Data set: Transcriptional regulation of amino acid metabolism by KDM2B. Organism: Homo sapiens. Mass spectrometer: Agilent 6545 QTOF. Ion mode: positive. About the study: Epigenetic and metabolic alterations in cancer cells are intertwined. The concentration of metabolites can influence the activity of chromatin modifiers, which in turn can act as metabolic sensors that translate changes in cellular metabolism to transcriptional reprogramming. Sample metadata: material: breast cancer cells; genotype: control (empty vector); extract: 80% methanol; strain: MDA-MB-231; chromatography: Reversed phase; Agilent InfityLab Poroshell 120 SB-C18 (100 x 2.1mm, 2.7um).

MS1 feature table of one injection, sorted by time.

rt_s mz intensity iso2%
987 302.2680 4.9e5 -
987 468.4578 2.0e5 -
987 843.8531 1.8e5 -
987 299.2577 9.4e5 -
987 200.1640 1.9e5 -
987 195.1010 1.9e5 -
987 278.1592 1.8e5 -
987 166.1223 1.8e5 -
988 440.3581 7.8e5 -
988 263.2363 5.3e5 -
988 301.2155 2.4e5 -
988 290.1589 1.8e5 -
989 191.1537 2.9e5 -
989 169.1220 2.4e5 -
989 148.1117 2.0e5 -
989 484.3835 6.5e5 -
989 129.9795 4.4e5 -
989 842.8507 2.1e5 -
989 88.9687 2.1e5 -
990 194.1534 3.6e5 -
991 471.4031 3.0e5 -
991 723.2696 1.7e5 -
992 111.0805 2.9e5 -
992 317.3037 2.9e5 -
992 119.9806 2.4e5 -
992 169.0856 2.4e5 -
992 439.3955 2.3e5 -
992 255.2313 9.5e5 -
992 339.2056 8.2e5 -
992 235.1689 4.5e5 -
992 312.3251 3.5e5 -
992 97.0651 3.3e5 -
992 287.2395 2.8e5 -
992 371.1004 2.8e5 -
992 97.7307 2.1e5 -
992 554.1745 2.0e5 -
993 505.1445 6.9e5 -
993 517.4611 3.9e5 -
993 468.3076 2.4e5 -
993 154.0570 2.1e5 -
